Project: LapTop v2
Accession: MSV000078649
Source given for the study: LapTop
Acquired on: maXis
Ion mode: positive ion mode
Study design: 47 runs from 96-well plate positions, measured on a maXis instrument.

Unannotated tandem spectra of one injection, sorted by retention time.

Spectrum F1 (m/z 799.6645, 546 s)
strong (>30%): 797.616 729.008 728.525 728.006 727.523 226.948
medium (5-30%): 797.064 785.631 606.407 547.363 521.783 517.263 511.397 504.973 383.322 265.962 158.966 129.987

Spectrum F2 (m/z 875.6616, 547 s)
strong (>30%): 874.116 873.619 873.112 872.611 727.503 265.963 226.951 158.964
medium (5-30%): 872.708 871.660 860.629 666.872 616.426 362.919 323.208 291.972 197.977 129.991

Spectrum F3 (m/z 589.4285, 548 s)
strong (>30%): 587.922 587.542 587.478 586.481 585.932 523.251 469.932 437.164 419.311 365.136 345.277 326.732 308.193 275.166 265.950 226.953 197.978 161.022

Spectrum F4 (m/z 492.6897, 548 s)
strong (>30%): 490.439 490.392 490.342 476.188 445.376 435.237 362.798 359.091 358.222 354.816 315.108 308.944 292.034 255.067 200.990 169.115 159.060 147.001

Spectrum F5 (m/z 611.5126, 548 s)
strong (>30%): 609.733 609.488 609.407 580.409 545.029 408.768 353.225 336.115 317.180 314.268 305.983 267.145 265.960 200.106 189.069 161.130 153.124 123.121

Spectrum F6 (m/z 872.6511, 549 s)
strong (>30%): 870.666 869.631 728.015 605.891 430.908 362.927 265.961 226.950 158.959
medium (5-30%): 871.037 861.295 836.555 537.917 499.881 361.367 226.987 171.115 130.017

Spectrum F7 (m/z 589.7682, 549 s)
strong (>30%): 587.536 587.469 587.415 559.888 521.425 515.293 365.161 352.881 320.902 289.172 282.027 275.157 271.239 264.153 252.956 226.952 181.944 132.041

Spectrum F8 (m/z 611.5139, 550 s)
strong (>30%): 609.925 609.731 609.503 609.437 608.932 608.438 608.392 590.073 589.731 589.394 446.064 355.246 353.240 337.103 334.138 294.840 188.051 107.093

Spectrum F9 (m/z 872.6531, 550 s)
strong (>30%): 870.646 869.654 869.615 858.921 838.143 801.580 469.921 459.916 430.910 401.938 362.927 265.961 263.859 226.949
medium (5-30%): 673.865 559.525 508.941 336.377

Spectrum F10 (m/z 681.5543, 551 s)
strong (>30%): 679.559 401.231
medium (5-30%): 679.481 678.492 677.563 629.420 628.767 616.437 500.673 401.990 389.258 344.157 311.303 263.165 235.142 216.925 158.963 101.110

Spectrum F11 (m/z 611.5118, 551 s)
strong (>30%): 609.510 609.462 609.410 608.425 590.059 554.307 539.306 475.211 447.742 332.153 329.204 327.202 241.071 235.991 174.939 165.090 158.969 129.990

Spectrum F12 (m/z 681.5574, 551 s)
strong (>30%): 402.244 401.230
medium (5-30%): 679.989 679.549 679.475 678.667 650.448 541.905 466.134 429.260 398.294 327.174 255.076 226.946 151.968 135.003 129.994 100.918

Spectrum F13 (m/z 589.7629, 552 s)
strong (>30%): 587.547 587.502 587.459 587.409 586.967 586.914 586.506 586.415 577.538 552.529 521.406 492.678 397.374 366.161 345.162 321.077 227.953 129.986

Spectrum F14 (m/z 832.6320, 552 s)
strong (>30%): 831.077 830.888 830.661 830.617 829.614 828.632 802.553 769.676 766.612 728.006 727.499 430.917 388.023 386.008 362.928 226.950
medium (5-30%): 789.508 769.565

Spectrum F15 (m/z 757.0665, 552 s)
strong (>30%): 728.009 727.503
medium (5-30%): 755.520 754.572 754.508 754.448 753.576 753.557 753.055 729.001 728.512 700.505 689.567 453.402 343.225 291.192 228.957 226.961

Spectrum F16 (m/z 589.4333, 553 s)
strong (>30%): 587.540 587.465 587.419 586.911 586.418 558.901 553.460 551.352 521.418 332.233 304.954 277.147 275.155 236.988 226.942 173.087 158.963 71.907

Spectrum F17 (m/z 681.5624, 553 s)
strong (>30%): 401.231
medium (5-30%): 679.554 679.501 610.419 592.473 446.855 429.273 402.234 383.208 366.146 365.127 226.951 200.948 176.981 157.204 137.016 118.094 111.041

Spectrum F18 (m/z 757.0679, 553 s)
strong (>30%): 728.005 727.505
medium (5-30%): 755.003 754.590 753.526 729.020 728.501 726.029 725.508 719.708 702.884 566.889 430.914 365.131 362.929 226.952 158.964 129.993

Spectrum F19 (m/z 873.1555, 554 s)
strong (>30%): 870.653 869.663 566.898 430.910 401.936 362.923 362.919 265.965 226.949 129.990
medium (5-30%): 870.580 869.362 846.935 702.860 472.908 469.922 402.944 197.975

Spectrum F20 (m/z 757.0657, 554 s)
strong (>30%): 755.529 728.008 727.511
medium (5-30%): 755.399 755.003 754.572 754.557 754.505 754.170 744.828 728.508 566.899 430.913 403.263 365.140 226.954 225.158 147.998

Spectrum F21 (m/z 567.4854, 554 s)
strong (>30%): 226.953 158.966
medium (5-30%): 564.923 564.882 564.391 536.364 319.163 312.294 295.086 293.210 283.158 249.140 227.950 226.906 155.067 129.990 90.995 85.906

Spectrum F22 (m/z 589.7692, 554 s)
strong (>30%): 587.556 587.460 587.405 586.935 554.387 538.836 523.765 522.414 518.947 504.271 453.898 445.305 426.281 315.921 277.153 127.042 109.100 107.109

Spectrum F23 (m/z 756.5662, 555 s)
strong (>30%): 754.598 753.555 728.511 727.513 712.377 430.906 365.131 226.949 217.080 197.971
medium (5-30%): 753.585 732.913 731.783 727.642 725.005 679.584 401.931 362.930

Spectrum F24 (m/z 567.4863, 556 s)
strong (>30%): 226.949 158.964
medium (5-30%): 565.485 564.877 378.187 365.183 362.918 343.015 291.279 269.816 261.866 261.120 258.233 256.135 216.751 162.999 129.990 51.942

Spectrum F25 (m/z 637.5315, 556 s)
strong (>30%): 635.499 622.907 283.261 265.963 226.951 158.964 129.983 97.105 49.964
medium (5-30%): 634.485 606.925 590.431 589.731 410.136 313.271 218.156 181.978 162.012

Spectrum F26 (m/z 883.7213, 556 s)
strong (>30%): 880.588 879.939 851.622 745.462 744.051 678.464 629.425 597.414 336.085 226.953 223.103 217.080 202.985 193.096 165.054 157.082 155.808 129.987

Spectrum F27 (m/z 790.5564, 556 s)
strong (>30%): 788.567 787.561 758.031 757.518 757.023 756.532 265.958
medium (5-30%): 790.563 788.877 786.562 786.549 762.317 758.520 755.512 447.915 430.909 430.272 227.954

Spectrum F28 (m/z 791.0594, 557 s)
strong (>30%): 787.564 757.529 757.026 756.529
medium (5-30%): 789.534 788.578 787.337 787.041 774.986 767.344 757.663 755.528 744.507 401.931 317.921 265.962 243.938 226.949

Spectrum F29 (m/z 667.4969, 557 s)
strong (>30%): 665.980 665.546 665.500 665.462 664.504 653.937 650.453 566.880 524.858 498.913 385.235 362.924 311.294 226.951 158.965
medium (5-30%): 528.650 191.024 136.897

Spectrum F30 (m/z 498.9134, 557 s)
strong (>30%): 226.949 158.965
medium (5-30%): 496.327 482.099 453.199 413.260 366.119 365.127 364.944 362.916 329.209 308.227 227.026 205.127 197.982 141.132 129.984 90.974

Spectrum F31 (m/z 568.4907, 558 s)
strong (>30%): 226.950 158.966
medium (5-30%): 566.388 565.612 564.896 564.490 362.926 360.226 331.160 329.899 304.963 296.954 295.032 281.243 259.132 230.959 227.949 47.984

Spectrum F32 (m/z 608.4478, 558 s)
strong (>30%): 606.487 605.497 590.095 515.389 509.802 362.272 349.235 326.197 269.164 267.175 226.953 199.994 193.083 183.142 159.959 158.965 147.996 129.987

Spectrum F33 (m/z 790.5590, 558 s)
strong (>30%): 757.532 757.029 756.534
medium (5-30%): 788.578 788.216 787.566 769.537 759.036 758.538 758.038 623.425 404.803 365.127 353.095 280.171 266.976 226.955 207.052

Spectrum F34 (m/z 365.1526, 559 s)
strong (>30%): 363.169 348.685 325.730 313.998 247.136 243.098 226.955 159.964 158.964 120.988 90.975 46.026
medium (5-30%): 363.241 362.192 349.198 303.148 274.970 249.169

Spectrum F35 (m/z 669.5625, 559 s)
strong (>30%): 667.949 667.794 667.552 667.478 667.126 666.964 666.793 666.469 646.348 637.917 532.022 389.294 361.252 312.299 265.959 187.084 158.964
medium (5-30%): 445.268

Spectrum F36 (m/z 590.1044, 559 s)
strong (>30%): 587.911 587.417
medium (5-30%): 588.546 588.473 587.538 564.359 558.389 555.358 540.939 521.422 451.255 336.232 333.216 303.197 285.109 277.177 251.125 216.916

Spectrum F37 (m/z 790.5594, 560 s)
strong (>30%): 757.032 756.527
medium (5-30%): 790.552 788.564 787.582 758.528 758.027 757.534 757.243 226.952
weak (<5%): 788.881 787.847 758.939 755.024 754.777 539.987 531.421 243.939

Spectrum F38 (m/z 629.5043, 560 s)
strong (>30%): 317.175
medium (5-30%): 627.497 626.483 616.942 591.897 410.899 372.210 362.919 348.231 345.201 321.322 319.174 316.313 313.723 227.167 226.955 158.966 91.055

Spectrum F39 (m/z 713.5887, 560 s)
strong (>30%): 712.004 711.569 711.548 699.491 666.816 642.773 632.414 576.495 474.458 431.271 368.765 317.188 294.947 255.747 236.978 226.954 185.987 129.989

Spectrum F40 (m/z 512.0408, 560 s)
strong (>30%): 510.392 509.312 442.306 438.225 408.158 374.862 373.197 360.212 343.082 325.805 279.127 265.960 265.137 243.945 236.979 226.956 158.970 139.857

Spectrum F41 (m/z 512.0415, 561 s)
strong (>30%): 509.786 509.363 509.268 443.272 431.296 379.910 307.194 304.968 295.062 261.124 243.945 234.089 226.953 216.921 175.961 171.175 158.964 50.959

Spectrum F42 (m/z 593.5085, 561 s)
strong (>30%): 591.448 591.066 590.779 590.743 590.410 590.061 589.741 589.410 513.408 418.202 335.207 313.264 313.212 252.864 252.143 213.011 197.982 184.893

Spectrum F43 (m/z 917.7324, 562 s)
strong (>30%): 915.685 915.611 914.663 913.681 913.624 789.974 783.615 677.973 631.406 618.908 586.774 453.944 431.941 354.905 321.940 265.962 226.949 197.976

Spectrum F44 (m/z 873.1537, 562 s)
strong (>30%): 871.618 870.631 869.628 756.517 469.917 430.909 401.936 265.963 226.950 158.963
medium (5-30%): 871.276 870.677 855.904 741.886 498.895 365.129 294.939 173.163

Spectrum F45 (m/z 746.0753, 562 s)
strong (>30%): 744.541 743.544 743.503 742.518 717.517 604.407 485.346 469.924 337.110 265.962 243.176 231.192 226.950 200.946 185.132 173.152 115.109
medium (5-30%): 742.541

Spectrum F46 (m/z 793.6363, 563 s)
strong (>30%): 757.526 757.028 756.527
medium (5-30%): 759.024 758.031 482.305
weak (<5%): 791.589 791.052 790.056 789.577 758.533 749.234 485.290 457.306 376.317 265.959 226.952 129.988

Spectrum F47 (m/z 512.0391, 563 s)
strong (>30%): 510.501 508.306 469.377 460.249 421.078 389.269 335.182 307.976 307.166 296.868 250.180 246.048 215.071 189.020 158.967 151.975 134.887 112.025

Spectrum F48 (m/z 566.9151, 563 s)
strong (>30%): 226.951 158.963
medium (5-30%): 565.402 553.745 473.383 296.992 294.932 283.187 280.863 276.276 227.950 197.971 175.144 134.998 119.131 118.975 105.917 90.979

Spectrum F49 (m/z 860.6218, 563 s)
strong (>30%): 860.635 857.656 794.607 793.591 792.595 265.960 226.949
medium (5-30%): 858.681 858.645 858.626 858.095 814.575 784.732 756.528 750.525 488.885 363.942 362.924

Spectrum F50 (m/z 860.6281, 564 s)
strong (>30%): 858.668 858.599 857.673 793.589 792.590 226.953
medium (5-30%): 858.560 857.784 827.109 794.585 601.445 487.317 409.786 383.259 333.183 279.189 266.985 216.916

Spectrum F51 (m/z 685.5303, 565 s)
strong (>30%): 683.525 401.228 362.921 226.954
medium (5-30%): 683.493 682.563 682.490 577.467 430.906 417.263 403.239 402.239 366.233 363.938 361.226 319.230 304.983 265.958

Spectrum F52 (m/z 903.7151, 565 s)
strong (>30%): 901.687 873.622 873.115 872.603 430.910 226.953 158.965
medium (5-30%): 900.672 900.639 899.702 813.492 785.046 757.023 643.403 433.360 362.926 265.966 179.109

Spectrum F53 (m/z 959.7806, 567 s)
strong (>30%): 957.673 957.168 873.100 646.378 580.976 547.456 424.181 379.911 339.027 335.172 305.180 285.082 277.190 265.970 227.963 226.952 216.923 158.964

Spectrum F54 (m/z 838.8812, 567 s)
strong (>30%): 430.915 362.926 226.953
medium (5-30%): 836.665 836.122 835.608 771.664 757.520 757.021 756.534 702.870 634.865 566.888 498.893 431.921 294.936 265.960 158.965

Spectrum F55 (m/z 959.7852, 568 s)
strong (>30%): 265.961 227.958 226.950 158.968
medium (5-30%): 957.725 955.662 930.645 928.815 900.632 708.803 501.435 430.900 401.950 382.108 352.887 351.234 336.932 321.145

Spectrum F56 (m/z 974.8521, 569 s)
strong (>30%): 430.917 362.923 226.952 158.966
medium (5-30%): 971.719 971.667 929.069 590.818 589.731 537.913 498.902 439.149 435.100 432.912 420.878 265.965 197.974 54.946

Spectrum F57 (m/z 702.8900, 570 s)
strong (>30%): 226.954 158.964
medium (5-30%): 700.518 699.514 699.476 698.997 671.955 565.395 499.034 444.311 430.922 365.184 363.916 362.927 315.963 265.958 159.974 153.002

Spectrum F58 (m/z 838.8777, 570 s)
strong (>30%): 757.039 566.885 430.913 362.927 226.954
medium (5-30%): 836.752 836.599 835.560 770.850 757.524 756.519 703.857 702.867 634.879 556.853 498.899 259.991 158.965

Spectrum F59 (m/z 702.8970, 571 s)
strong (>30%): 362.928 226.952
medium (5-30%): 700.524 685.108 667.474 570.969 566.886 498.915 498.907 498.888 431.919 430.913 405.211 294.940 292.976 265.960 253.773 158.965

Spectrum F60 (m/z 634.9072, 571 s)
strong (>30%): 226.952
medium (5-30%): 632.447 498.908 430.912 362.925 295.022 294.945 197.977 158.965 120.990
weak (<5%): 591.071 590.061 589.408 400.744 323.287 222.929 120.933 45.967

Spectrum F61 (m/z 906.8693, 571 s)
strong (>30%): 873.120 634.880 566.885 498.905 430.912 362.925 226.953 158.964
medium (5-30%): 904.657 903.665 902.693 902.648 872.613 770.829 702.864 567.898 294.937 265.967

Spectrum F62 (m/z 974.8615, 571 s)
strong (>30%): 430.917 362.927 226.951 158.964
medium (5-30%): 972.708 971.711 970.712 910.672 770.844 634.888 566.894 498.896 431.772 294.938 227.961 220.823 124.935 123.873

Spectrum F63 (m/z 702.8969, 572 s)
strong (>30%): 226.952 158.964
medium (5-30%): 675.673 667.027 635.424 430.912 401.228 389.220 371.237 362.929 362.243 336.229 302.851 256.088 160.964 135.010 108.856 90.981

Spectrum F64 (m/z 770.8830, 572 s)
strong (>30%): 226.951 158.965
medium (5-30%): 767.534 744.504 590.554 578.353 515.324 486.296 402.845 373.847 367.221 362.927 324.264 227.954 197.986 184.105 127.118 90.977

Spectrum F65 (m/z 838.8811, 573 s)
strong (>30%): 226.952 158.964
medium (5-30%): 836.915 835.569 835.057 807.538 806.589 757.037 634.886 498.911 430.914 389.216 363.925 362.927 357.034 294.949 227.955 187.106

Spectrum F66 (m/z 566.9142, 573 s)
strong (>30%): 226.953 158.967
medium (5-30%): 565.412 564.423 525.333 501.320 362.927 318.205 311.313 310.310 282.294 236.986 162.026 159.969 129.020 117.986 90.978 88.860

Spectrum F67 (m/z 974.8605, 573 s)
strong (>30%): 430.919 362.928 294.936 226.951 158.964
medium (5-30%): 972.810 972.736 723.466 634.871 566.889 523.375 498.898 475.894 363.939 326.966 286.996 132.994 90.974

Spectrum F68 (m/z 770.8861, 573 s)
strong (>30%): 226.952 158.964
medium (5-30%): 767.533 744.498 707.471 566.894 430.916 363.941 362.923 315.045 294.938 291.107 262.252 162.999 159.972 129.984 90.978 82.923

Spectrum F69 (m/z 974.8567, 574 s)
strong (>30%): 702.866 566.886 498.904 430.911 362.924 226.953
medium (5-30%): 906.823 838.833 805.013 770.850 714.550 703.863 634.888 431.921 299.001 294.946 158.962 124.096

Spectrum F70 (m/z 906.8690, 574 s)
strong (>30%): 226.952 158.964
medium (5-30%): 873.657 873.108 872.612 628.385 498.904 431.914 430.918 363.935 362.926 294.940 287.033 265.974 229.958 227.961 159.967 53.957

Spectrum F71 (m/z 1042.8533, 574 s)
strong (>30%): 770.863 702.865 634.877 566.886 498.901 430.914 362.928 294.933 226.952
medium (5-30%): 973.685 906.825 838.833 771.844 635.872 634.931 431.914 240.973 226.977

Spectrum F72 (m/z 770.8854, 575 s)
strong (>30%): 226.951 158.965
medium (5-30%): 431.913 430.914 362.922 262.252 227.953
weak (<5%): 768.480 680.940 566.886 498.908 469.943 319.186 294.945 207.123 199.221 186.848 126.158

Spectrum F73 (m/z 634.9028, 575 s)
strong (>30%): 226.952 158.964
medium (5-30%): 631.445 600.419 594.193 307.185 268.874 242.937 227.960 226.913 181.084 90.979
weak (<5%): 461.305 409.244 294.945 188.081 133.037 115.150

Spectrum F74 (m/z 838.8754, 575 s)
strong (>30%): 362.926 226.952 158.964
medium (5-30%): 566.895 498.900 430.912 294.944
weak (<5%): 837.311 836.591 757.528 723.995 634.882 415.215 364.919 320.878 287.009 157.931 54.017
